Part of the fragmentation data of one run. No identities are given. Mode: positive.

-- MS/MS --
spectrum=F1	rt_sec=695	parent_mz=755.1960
(389.252, 0.008);
(395.256, 0.010);
(409.272, 0.006);
(424.281, 0.008);
(453.303, 0.007);
(467.306, 0.006);
(477.314, 0.007);
(482.316, 0.010);
(540.363, 0.007);
(569.379, 0.006);
(621.423, 0.006);
(706.154, 0.023);
(706.489, 0.026);
(706.826, 0.018);
(707.153, 0.011);
(737.499, 0.007);
(751.512, 0.006);
(755.187, 1.000)

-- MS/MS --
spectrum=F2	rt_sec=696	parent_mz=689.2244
(108.089, 0.089);
(115.078, 0.067);
(117.095, 0.120);
(137.113, 0.068);
(175.140, 0.070);
(388.242, 0.087);
(447.294, 0.088);
(505.336, 0.101);
(526.342, 0.094);
(621.422, 0.074);
(670.461, 0.067);
(685.708, 0.087);
(685.954, 0.138);
(686.215, 0.132);
(686.807, 0.826);
(687.139, 1.000);
(687.409, 0.087);
(687.481, 0.576)

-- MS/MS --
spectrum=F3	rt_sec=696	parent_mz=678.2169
(375.241, 0.329);
(409.270, 0.295);
(410.259, 0.332);
(474.984, 0.258);
(591.404, 0.332);
(621.414, 0.210);
(642.409, 0.210);
(663.687, 0.332);
(664.455, 0.324);
(674.702, 0.650);
(674.952, 1.000);
(675.204, 0.731);
(675.458, 0.361);
(675.703, 0.397);
(676.476, 0.213)

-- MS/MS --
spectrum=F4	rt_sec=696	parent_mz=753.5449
(380.247, 0.181);
(389.249, 0.192);
(424.277, 0.223);
(453.300, 0.213);
(453.796, 0.172);
(496.337, 0.230);
(511.340, 0.195);
(621.428, 0.192);
(706.150, 1.000);
(706.491, 0.826);
(706.821, 0.511);
(707.155, 0.296);
(709.470, 0.204);
(750.514, 0.404);
(750.773, 0.280);
(750.846, 0.177);
(751.011, 0.428);
(751.510, 0.263)

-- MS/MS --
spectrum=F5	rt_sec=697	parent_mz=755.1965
(117.097, 0.007);
(409.271, 0.005);
(424.273, 0.009);
(438.292, 0.009);
(447.297, 0.005);
(453.293, 0.006);
(467.309, 0.006);
(477.305, 0.006);
(482.316, 0.007);
(482.826, 0.006);
(511.844, 0.005);
(563.379, 0.006);
(679.467, 0.006);
(706.154, 0.021);
(706.489, 0.017);
(706.822, 0.016);
(707.162, 0.007);
(755.188, 1.000)

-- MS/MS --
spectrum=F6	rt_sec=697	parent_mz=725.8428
(380.246, 0.022);
(447.295, 0.023);
(467.312, 0.030);
(706.152, 0.607);
(706.488, 0.712);
(706.822, 0.442);
(707.155, 0.179);
(707.490, 0.056);
(710.977, 0.020);
(711.476, 0.031);
(721.841, 0.027);
(722.168, 0.095);
(722.226, 0.066);
(722.482, 0.095);
(722.733, 0.044);
(722.837, 0.031);
(722.984, 0.026);
(725.836, 1.000)

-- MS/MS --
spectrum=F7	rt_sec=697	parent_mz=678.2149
(133.091, 0.023);
(397.253, 0.021);
(439.276, 0.020);
(453.296, 0.022);
(461.287, 0.023);
(467.307, 0.026);
(497.320, 0.020);
(505.340, 0.025);
(583.397, 0.023);
(584.884, 0.021);
(674.143, 0.021);
(674.704, 0.043);
(674.947, 0.059);
(675.201, 0.065);
(675.454, 0.051);
(675.980, 0.024);
(676.472, 0.046);
(678.207, 1.000)

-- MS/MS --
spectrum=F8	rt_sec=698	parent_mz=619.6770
(525.358, 0.040);
(617.407, 0.056);
(619.669, 1.000)

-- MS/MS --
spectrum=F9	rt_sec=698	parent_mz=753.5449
(186.128, 0.253);
(409.267, 0.243);
(419.262, 0.204);
(424.278, 0.224);
(438.294, 0.252);
(447.294, 0.267);
(453.294, 0.275);
(467.312, 0.299);
(518.851, 0.209);
(706.150, 0.848);
(706.490, 1.000);
(706.821, 0.640);
(707.160, 0.400);
(737.506, 0.236);
(750.179, 0.321);
(750.517, 0.479);
(750.758, 0.369);
(751.005, 0.313)

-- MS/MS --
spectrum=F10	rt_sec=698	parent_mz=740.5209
(351.228, 0.008);
(380.247, 0.010);
(389.256, 0.010);
(431.282, 0.010);
(431.789, 0.009);
(438.297, 0.011);
(447.294, 0.011);
(460.300, 0.009);
(467.311, 0.009);
(496.331, 0.011);
(720.828, 0.012);
(721.158, 0.017);
(736.737, 0.009);
(736.995, 0.012);
(737.247, 0.008);
(737.504, 0.017);
(738.506, 0.009);
(740.511, 1.000)

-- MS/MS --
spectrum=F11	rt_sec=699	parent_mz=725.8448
(409.769, 0.016);
(438.292, 0.017);
(467.311, 0.025);
(467.811, 0.018);
(496.339, 0.016);
(505.336, 0.017);
(525.354, 0.024);
(706.152, 0.306);
(706.487, 0.325);
(706.825, 0.204);
(707.158, 0.088);
(707.488, 0.029);
(711.225, 0.014);
(722.169, 0.033);
(722.235, 0.046);
(722.488, 0.039);
(722.737, 0.017);
(725.836, 1.000)

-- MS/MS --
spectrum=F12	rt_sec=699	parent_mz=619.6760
(617.425, 0.069);
(619.669, 1.000)

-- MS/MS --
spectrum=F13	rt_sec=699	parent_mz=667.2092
(115.079, 0.023);
(157.127, 0.017);
(226.955, 0.028);
(591.398, 0.022);
(627.424, 0.017);
(637.428, 0.017);
(652.698, 0.019);
(652.941, 0.026);
(663.440, 0.027);
(663.693, 0.119);
(663.758, 0.019);
(663.946, 0.135);
(664.199, 0.059);
(664.447, 0.047);
(664.680, 0.020);
(664.936, 0.017);
(665.440, 0.019);
(667.200, 1.000)

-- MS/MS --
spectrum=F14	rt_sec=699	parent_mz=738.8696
(117.096, 0.240);
(313.198, 0.244);
(402.255, 0.271);
(409.267, 0.261);
(431.283, 0.273);
(438.288, 0.327);
(496.333, 0.431);
(563.380, 0.284);
(721.159, 0.319);
(735.509, 0.491);
(735.840, 0.641);
(736.002, 0.364);
(736.178, 0.475);
(736.239, 0.244);
(736.502, 1.000);
(736.747, 0.778);
(736.994, 0.755);
(737.244, 0.736)

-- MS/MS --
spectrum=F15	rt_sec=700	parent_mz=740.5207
(117.096, 0.008);
(175.140, 0.008);
(233.177, 0.007);
(380.249, 0.010);
(409.265, 0.006);
(438.291, 0.009);
(467.313, 0.011);
(489.330, 0.013);
(505.338, 0.008);
(547.376, 0.009);
(547.872, 0.007);
(721.499, 0.007);
(725.839, 0.008);
(736.742, 0.009);
(736.992, 0.014);
(737.239, 0.010);
(737.501, 0.017);
(740.512, 1.000)

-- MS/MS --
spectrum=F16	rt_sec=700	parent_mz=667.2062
(90.984, 0.020);
(158.970, 0.023);
(165.106, 0.018);
(403.245, 0.020);
(417.268, 0.032);
(446.290, 0.017);
(533.346, 0.018);
(584.389, 0.022);
(620.414, 0.022);
(642.426, 0.022);
(663.441, 0.028);
(663.704, 0.050);
(663.792, 0.020);
(663.938, 0.067);
(664.193, 0.045);
(664.440, 0.041);
(665.438, 0.018);
(667.201, 1.000)

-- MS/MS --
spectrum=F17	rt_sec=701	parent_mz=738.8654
(117.096, 0.193);
(409.266, 0.185);
(431.281, 0.233);
(447.299, 0.249);
(460.311, 0.223);
(489.327, 0.285);
(518.351, 0.200);
(547.377, 0.267);
(679.462, 0.218);
(735.499, 0.346);
(735.836, 0.341);
(736.007, 0.219);
(736.170, 0.287);
(736.253, 0.218);
(736.500, 0.641);
(736.747, 1.000);
(736.997, 0.688);
(737.246, 0.535)

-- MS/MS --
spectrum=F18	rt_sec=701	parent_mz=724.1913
(380.249, 0.101);
(438.794, 0.092);
(467.312, 0.085);
(496.332, 0.108);
(505.333, 0.110);
(679.463, 0.085);
(706.155, 0.443);
(706.490, 0.410);
(706.822, 0.237);
(707.157, 0.094);
(720.831, 0.784);
(721.166, 1.000);
(721.496, 0.657);
(721.832, 0.378);
(721.978, 0.111);
(722.172, 0.115);
(722.238, 0.170);
(722.484, 0.168)

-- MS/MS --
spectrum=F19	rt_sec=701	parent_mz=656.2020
(641.460, 0.158);
(641.934, 0.191);
(652.629, 0.327);
(652.683, 0.668);
(652.941, 1.000);
(653.193, 0.879);
(653.446, 0.310);
(653.695, 0.149)

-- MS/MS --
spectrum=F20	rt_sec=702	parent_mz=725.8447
(186.128, 0.009);
(380.251, 0.009);
(409.271, 0.009);
(438.290, 0.016);
(447.297, 0.012);
(467.313, 0.017);
(496.329, 0.010);
(496.837, 0.011);
(505.337, 0.009);
(525.358, 0.012);
(679.466, 0.011);
(706.154, 0.060);
(706.489, 0.064);
(706.824, 0.045);
(707.158, 0.021);
(707.491, 0.012);
(722.487, 0.016);
(725.837, 1.000)

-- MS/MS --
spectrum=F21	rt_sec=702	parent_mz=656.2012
(226.957, 0.023);
(388.254, 0.020);
(424.275, 0.025);
(447.288, 0.019);
(482.318, 0.021);
(555.359, 0.024);
(641.682, 0.027);
(652.430, 0.024);
(652.684, 0.136);
(652.948, 0.094);
(653.192, 0.063);
(653.442, 0.043);
(656.193, 1.000)

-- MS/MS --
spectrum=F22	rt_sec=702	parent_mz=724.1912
(380.249, 0.233);
(389.256, 0.179);
(409.273, 0.210);
(438.294, 0.236);
(467.313, 0.237);
(496.332, 0.244);
(679.469, 0.202);
(706.150, 0.546);
(706.487, 0.424);
(706.827, 0.256);
(720.831, 0.674);
(721.165, 1.000);
(721.498, 0.519);
(721.839, 0.289);
(721.980, 0.172);
(722.168, 0.176);
(722.234, 0.343);
(722.489, 0.208)

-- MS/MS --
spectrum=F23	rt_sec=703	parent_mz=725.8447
(351.230, 0.010);
(380.251, 0.010);
(389.254, 0.011);
(409.269, 0.017);
(438.296, 0.014);
(447.294, 0.016);
(467.314, 0.017);
(467.814, 0.010);
(496.336, 0.015);
(496.834, 0.009);
(525.352, 0.015);
(563.383, 0.010);
(621.415, 0.008);
(679.465, 0.014);
(706.154, 0.023);
(706.488, 0.029);
(706.825, 0.016);
(725.836, 1.000)

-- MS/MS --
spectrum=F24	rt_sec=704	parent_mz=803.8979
(157.129, 0.013);
(226.958, 0.012);
(424.269, 0.014);
(439.787, 0.013);
(497.326, 0.016);
(706.492, 0.012);
(725.507, 0.019);
(725.834, 0.028);
(726.161, 0.014);
(740.174, 0.022);
(740.513, 0.015);
(740.839, 0.017);
(741.198, 0.013);
(754.863, 0.029);
(755.188, 0.037);
(755.865, 0.012);
(797.521, 0.012);
(803.887, 1.000)

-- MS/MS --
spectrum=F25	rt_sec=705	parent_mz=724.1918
(117.095, 0.726);
(389.256, 0.590);
(409.272, 0.846);
(438.292, 0.838);
(438.794, 0.559);
(447.293, 0.590);
(467.314, 0.402);
(496.335, 1.000);
(505.331, 0.454);
(525.354, 0.511);
(554.373, 0.399);
(563.383, 0.477);
(621.424, 0.467);
(679.466, 0.512);
(706.161, 0.474);
(720.828, 0.812);
(721.156, 0.622);
(721.501, 0.715)

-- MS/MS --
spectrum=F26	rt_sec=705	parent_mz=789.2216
(467.810, 0.012);
(496.342, 0.018);
(504.331, 0.012);
(533.343, 0.013);
(621.415, 0.013);
(725.489, 0.015);
(725.834, 0.043);
(726.834, 0.013);
(740.184, 0.066);
(740.517, 0.070);
(740.851, 0.050);
(769.864, 0.012);
(787.536, 0.016);
(789.213, 1.000)

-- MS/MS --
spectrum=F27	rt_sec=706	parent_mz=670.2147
(655.942, 0.033);
(656.191, 0.031);
(656.447, 0.028);
(666.712, 0.048);
(666.951, 0.523);
(667.201, 1.000);
(667.373, 0.022);
(667.452, 0.660);
(667.703, 0.485);
(667.952, 0.206);
(668.207, 0.081);
(668.452, 0.031);
(670.209, 0.205)

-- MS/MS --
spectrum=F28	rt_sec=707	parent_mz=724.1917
(380.248, 0.492);
(389.252, 0.587);
(409.270, 0.843);
(438.290, 0.767);
(438.794, 0.432);
(447.297, 0.759);
(467.312, 1.000);
(467.813, 0.390);
(496.333, 0.701);
(505.339, 0.531);
(525.355, 0.760);
(554.377, 0.395);
(563.379, 0.400);
(621.422, 0.478);
(679.464, 0.672);
(720.827, 0.469);
(721.164, 0.562);
(721.493, 0.438)

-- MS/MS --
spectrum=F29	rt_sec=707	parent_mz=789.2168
(99.085, 0.013);
(186.128, 0.010);
(226.957, 0.010);
(402.765, 0.009);
(447.301, 0.013);
(460.314, 0.009);
(475.309, 0.018);
(562.369, 0.011);
(725.503, 0.031);
(725.842, 0.028);
(726.164, 0.030);
(726.509, 0.011);
(740.175, 0.034);
(740.508, 0.049);
(740.835, 0.020);
(741.180, 0.009);
(753.500, 0.009);
(789.211, 1.000)

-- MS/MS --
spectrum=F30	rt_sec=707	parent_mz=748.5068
(725.501, 0.855);
(725.755, 0.043);
(725.838, 1.000);
(725.945, 0.023);
(726.001, 0.022);
(726.171, 0.684);
(726.506, 0.351);
(726.576, 0.028);
(726.839, 0.171);
(727.171, 0.037);
(728.747, 0.020);
(728.987, 0.020);
(744.848, 0.083);
(745.184, 0.068);
(745.504, 0.043);
(745.834, 0.029);
(746.173, 0.041)

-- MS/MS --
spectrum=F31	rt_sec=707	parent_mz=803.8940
(157.105, 0.012);
(158.968, 0.012);
(186.130, 0.017);
(226.953, 0.021);
(438.298, 0.012);
(467.321, 0.013);
(468.303, 0.012);
(504.827, 0.012);
(554.373, 0.013);
(555.373, 0.015);
(725.503, 0.041);
(725.836, 0.038);
(726.163, 0.028);
(726.511, 0.013);
(740.509, 0.018);
(740.840, 0.015);
(803.887, 1.000)

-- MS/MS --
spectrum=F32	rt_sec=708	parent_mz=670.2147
(655.945, 0.036);
(656.195, 0.049);
(656.449, 0.033);
(656.700, 0.023);
(666.208, 0.023);
(666.461, 0.029);
(666.710, 0.084);
(666.951, 0.497);
(667.044, 0.020);
(667.199, 1.000);
(667.451, 0.848);
(667.702, 0.516);
(667.952, 0.267);
(668.204, 0.111);
(668.456, 0.023);
(670.210, 0.295)

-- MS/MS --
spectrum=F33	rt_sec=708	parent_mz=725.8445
(117.096, 0.006);
(380.249, 0.009);
(389.255, 0.009);
(409.270, 0.013);
(438.292, 0.017);
(438.797, 0.009);
(447.297, 0.010);
(467.311, 0.013);
(467.815, 0.007);
(496.335, 0.011);
(505.338, 0.008);
(525.355, 0.010);
(525.854, 0.006);
(554.376, 0.007);
(563.377, 0.007);
(621.424, 0.009);
(679.461, 0.009);
(725.837, 1.000)

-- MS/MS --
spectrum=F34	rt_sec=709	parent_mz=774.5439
(132.106, 0.014);
(215.151, 0.014);
(438.295, 0.014);
(511.338, 0.014);
(525.855, 0.013);
(583.404, 0.014);
(598.415, 0.013);
(655.935, 0.012);
(725.505, 0.092);
(725.836, 0.106);
(726.169, 0.070);
(726.503, 0.038);
(754.849, 0.012);
(755.516, 0.013);
(772.225, 0.012);
(772.532, 0.025);
(773.023, 0.015);
(774.535, 1.000)

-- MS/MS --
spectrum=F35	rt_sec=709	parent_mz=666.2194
(226.953, 0.066);
(388.250, 0.074);
(438.285, 0.081);
(467.313, 0.120);
(505.332, 0.077);
(518.351, 0.067);
(525.355, 0.108);
(554.882, 0.068);
(562.879, 0.079);
(612.416, 0.088);
(662.798, 0.073);
(663.397, 0.076);
(663.436, 0.193);
(664.436, 0.161);
(666.213, 1.000)

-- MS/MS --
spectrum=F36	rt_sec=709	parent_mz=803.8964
(226.955, 0.015);
(417.263, 0.014);
(468.814, 0.016);
(526.337, 0.022);
(725.502, 0.088);
(725.836, 0.053);
(726.176, 0.055);
(726.503, 0.037);
(740.178, 0.028);
(740.510, 0.016);
(741.179, 0.017);
(774.872, 0.015);
(803.887, 1.000)

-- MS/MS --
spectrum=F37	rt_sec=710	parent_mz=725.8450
(351.228, 0.006);
(380.250, 0.008);
(389.257, 0.008);
(409.272, 0.009);
(409.774, 0.006);
(438.291, 0.012);
(438.792, 0.006);
(447.296, 0.011);
(467.312, 0.015);
(496.332, 0.012);
(496.835, 0.007);
(505.339, 0.006);
(525.353, 0.008);
(554.376, 0.008);
(563.378, 0.008);
(621.419, 0.007);
(679.462, 0.010);
(725.836, 1.000)

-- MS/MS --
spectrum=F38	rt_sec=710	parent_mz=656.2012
(226.955, 0.019);
(380.252, 0.014);
(496.336, 0.012);
(497.333, 0.013);
(526.352, 0.011);
(653.449, 0.012);
(656.194, 1.000)

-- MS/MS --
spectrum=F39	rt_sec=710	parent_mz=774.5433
(157.126, 0.009);
(389.249, 0.011);
(438.296, 0.012);
(453.799, 0.010);
(525.352, 0.009);
(540.359, 0.010);
(540.866, 0.011);
(554.381, 0.011);
(725.502, 0.077);
(725.836, 0.059);
(726.170, 0.073);
(726.511, 0.030);
(737.508, 0.015);
(754.857, 0.016);
(755.179, 0.010);
(772.533, 0.011);
(772.786, 0.017);
(774.536, 1.000)

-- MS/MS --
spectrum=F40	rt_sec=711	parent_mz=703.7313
(226.956, 0.076);
(331.214, 0.053);
(667.200, 0.050);
(689.216, 0.105);
(689.464, 0.079);
(699.958, 0.096);
(700.217, 0.251);
(700.474, 0.221);
(700.727, 0.085);
(700.973, 0.080);
(701.483, 0.058);
(701.812, 0.059);
(702.150, 0.078);
(703.722, 1.000)

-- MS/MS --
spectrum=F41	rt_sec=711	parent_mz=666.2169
(158.969, 0.067);
(226.955, 0.221);
(359.227, 0.070);
(389.245, 0.088);
(409.271, 0.091);
(409.767, 0.075);
(467.318, 0.096);
(496.336, 0.095);
(496.832, 0.083);
(554.373, 0.070);
(585.387, 0.075);
(641.941, 0.067);
(645.432, 0.076);
(662.951, 0.067);
(663.188, 0.070);
(663.443, 0.253);
(664.443, 0.121);
(666.213, 1.000)

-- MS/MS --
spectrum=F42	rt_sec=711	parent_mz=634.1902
(226.954, 0.076);
(630.673, 0.097);
(631.440, 0.050);
(631.691, 0.050);
(634.182, 1.000)

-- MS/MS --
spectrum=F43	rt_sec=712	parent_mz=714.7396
(117.095, 0.194);
(313.202, 0.153);
(351.229, 0.156);
(371.251, 0.143);
(380.249, 0.355);
(389.253, 0.236);
(409.270, 0.284);
(409.772, 0.161);
(438.289, 0.468);
(438.794, 0.184);
(447.295, 0.205);
(467.314, 0.468);
(467.817, 0.167);
(496.332, 0.244);
(496.834, 0.130);
(505.338, 0.145);
(525.360, 0.182);
(714.731, 1.000)

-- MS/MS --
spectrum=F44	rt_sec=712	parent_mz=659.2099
(645.194, 0.023);
(655.942, 0.447);
(656.194, 1.000);
(656.445, 0.700);
(656.695, 0.431);
(656.944, 0.224);
(657.195, 0.087);
(657.436, 0.038);
(659.204, 0.154)

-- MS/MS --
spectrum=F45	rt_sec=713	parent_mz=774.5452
(424.281, 0.007);
(438.294, 0.007);
(482.829, 0.007);
(489.328, 0.007);
(496.327, 0.008);
(540.362, 0.007);
(569.880, 0.008);
(598.405, 0.007);
(679.463, 0.007);
(709.470, 0.007);
(725.500, 0.048);
(725.837, 0.053);
(726.172, 0.036);
(726.498, 0.016);
(737.503, 0.009);
(767.511, 0.007);
(772.529, 0.008);
(774.535, 1.000)

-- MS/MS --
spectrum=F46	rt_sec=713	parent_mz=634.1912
(90.982, 0.662);
(158.968, 1.000);
(226.955, 0.910);
(631.440, 0.507)

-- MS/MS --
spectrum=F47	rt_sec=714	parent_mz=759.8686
(132.103, 0.014);
(389.253, 0.014);
(402.259, 0.017);
(409.270, 0.019);
(431.287, 0.017);
(438.288, 0.026);
(447.301, 0.014);
(489.323, 0.015);
(489.825, 0.016);
(554.376, 0.014);
(714.725, 0.013);
(740.179, 0.158);
(740.514, 0.112);
(740.847, 0.070);
(741.181, 0.041);
(741.508, 0.026);
(744.849, 0.013);
(759.860, 1.000)

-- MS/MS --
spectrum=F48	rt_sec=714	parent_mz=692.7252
(133.093, 0.030);
(216.928, 0.030);
(570.381, 0.037);
(677.950, 0.034);
(678.215, 0.033);
(678.466, 0.034);
(688.952, 0.034);
(689.211, 0.150);
(689.470, 0.142);
(689.707, 0.096);
(689.963, 0.064);
(690.455, 0.044);
(692.718, 1.000)

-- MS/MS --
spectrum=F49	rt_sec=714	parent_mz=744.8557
(447.295, 0.029);
(554.385, 0.023);
(725.502, 0.941);
(725.836, 1.000);
(725.994, 0.025);
(726.172, 0.622);
(726.503, 0.277);
(726.844, 0.096);
(727.167, 0.028);
(740.509, 0.028);
(740.845, 0.125);
(741.183, 0.500);
(741.514, 0.275);
(741.851, 0.078);
(742.191, 0.029);
(744.849, 0.543)

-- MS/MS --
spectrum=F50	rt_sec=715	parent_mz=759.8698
(115.079, 0.015);
(132.105, 0.013);
(226.956, 0.014);
(380.253, 0.012);
(389.259, 0.019);
(431.784, 0.015);
(438.294, 0.015);
(460.306, 0.019);
(467.319, 0.014);
(489.320, 0.019);
(496.334, 0.011);
(725.501, 0.013);
(737.504, 0.018);
(740.181, 0.062);
(740.512, 0.084);
(740.848, 0.044);
(741.187, 0.038);
(759.859, 1.000)

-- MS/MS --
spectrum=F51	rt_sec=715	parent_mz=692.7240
(177.113, 0.020);
(226.956, 0.025);
(563.367, 0.022);
(656.448, 0.021);
(678.203, 0.026);
(678.472, 0.028);
(688.954, 0.025);
(689.212, 0.089);
(689.472, 0.057);
(689.721, 0.068);
(689.974, 0.045);
(692.717, 1.000)

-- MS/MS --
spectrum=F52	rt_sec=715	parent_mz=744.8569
(389.255, 0.022);
(438.294, 0.034);
(447.297, 0.022);
(496.333, 0.025);
(496.839, 0.023);
(725.504, 1.000);
(725.838, 0.978);
(725.991, 0.022);
(726.172, 0.576);
(726.503, 0.270);
(726.838, 0.108);
(727.165, 0.033);
(740.513, 0.022);
(740.844, 0.065);
(741.182, 0.379);
(741.513, 0.165);
(741.842, 0.073);
(744.848, 0.929)

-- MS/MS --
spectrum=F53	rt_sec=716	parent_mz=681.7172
(641.237, 0.029);
(667.197, 0.048);
(667.443, 0.041);
(667.697, 0.048);
(677.952, 0.039);
(678.205, 0.298);
(678.408, 0.055);
(678.457, 0.336);
(678.552, 0.028);
(678.705, 0.167);
(678.950, 0.083);
(679.200, 0.042);
(679.464, 0.084);
(680.158, 0.053);
(681.710, 1.000)

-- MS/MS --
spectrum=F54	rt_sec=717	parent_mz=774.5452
(351.237, 0.008);
(395.256, 0.007);
(433.288, 0.007);
(453.295, 0.008);
(467.315, 0.007);
(496.340, 0.008);
(525.356, 0.008);
(540.357, 0.008);
(569.379, 0.007);
(709.478, 0.009);
(725.501, 0.032);
(725.834, 0.053);
(726.170, 0.026);
(726.508, 0.018);
(737.501, 0.008);
(759.535, 0.011);
(773.013, 0.011);
(774.535, 1.000)

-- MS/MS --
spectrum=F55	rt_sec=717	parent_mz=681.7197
(158.966, 0.041);
(226.960, 0.025);
(504.331, 0.025);
(562.868, 0.024);
(665.959, 0.022);
(666.466, 0.031);
(666.966, 0.025);
(667.195, 0.043);
(667.456, 0.035);
(667.715, 0.022);
(677.956, 0.039);
(678.206, 0.176);
(678.459, 0.204);
(678.707, 0.111);
(678.969, 0.022);
(679.461, 0.049);
(681.711, 1.000)

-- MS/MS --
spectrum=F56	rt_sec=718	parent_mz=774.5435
(380.252, 0.009);
(409.269, 0.009);
(424.269, 0.006);
(438.299, 0.008);
(453.300, 0.010);
(482.322, 0.007);
(511.331, 0.012);
(511.839, 0.006);
(598.402, 0.006);
(725.503, 0.025);
(725.839, 0.022);
(726.174, 0.024);
(744.849, 0.008);
(745.192, 0.007);
(759.864, 0.009);
(772.773, 0.008);
(773.024, 0.014);
(774.536, 1.000)

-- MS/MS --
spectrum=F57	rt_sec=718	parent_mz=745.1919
(389.257, 0.012);
(409.262, 0.012);
(438.293, 0.015);
(438.790, 0.011);
(467.311, 0.023);
(496.333, 0.014);
(525.350, 0.010);
(583.400, 0.012);
(621.422, 0.013);
(725.502, 0.285);
(725.743, 0.013);
(725.834, 0.239);
(726.170, 0.207);
(726.506, 0.087);
(726.844, 0.029);
(737.498, 0.014);
(741.521, 0.026);
(745.184, 1.000)

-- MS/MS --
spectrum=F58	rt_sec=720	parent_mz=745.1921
(380.251, 0.014);
(409.266, 0.016);
(438.294, 0.015);
(447.294, 0.017);
(467.308, 0.012);
(496.330, 0.014);
(525.356, 0.014);
(725.500, 0.188);
(725.733, 0.012);
(725.838, 0.138);
(725.987, 0.014);
(726.173, 0.100);
(726.506, 0.048);
(726.834, 0.014);
(737.499, 0.012);
(741.515, 0.017);
(743.505, 0.013);
(745.184, 1.000)

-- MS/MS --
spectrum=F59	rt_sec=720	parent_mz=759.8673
(157.108, 0.007);
(179.120, 0.008);
(371.247, 0.008);
(389.259, 0.008);
(409.271, 0.007);
(431.281, 0.009);
(433.278, 0.011);
(438.291, 0.012);
(467.316, 0.009);
(489.321, 0.012);
(496.333, 0.007);
(496.832, 0.008);
(737.506, 0.010);
(740.259, 0.007);
(740.513, 0.013);
(744.858, 0.008);
(745.190, 0.008);
(759.860, 1.000)

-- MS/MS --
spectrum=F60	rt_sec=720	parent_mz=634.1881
(90.983, 0.011);
(158.969, 0.015);
(226.956, 0.020);
(429.298, 0.011);
(554.383, 0.010);
(632.426, 0.012);
(634.181, 1.000)

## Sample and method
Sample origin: Mus musculus
Acquired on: impact
Study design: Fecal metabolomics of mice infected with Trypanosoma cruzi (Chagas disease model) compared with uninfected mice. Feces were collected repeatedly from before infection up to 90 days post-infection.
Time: day 21 post-infection
Extract: 50% methanol
Infection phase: post
Method: LC-MS C18 positive ESI, maXis Impact
Treatment: uninfected control
Material: feces
Latitude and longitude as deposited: 32.84 N, 117.26 W
Health: healthy
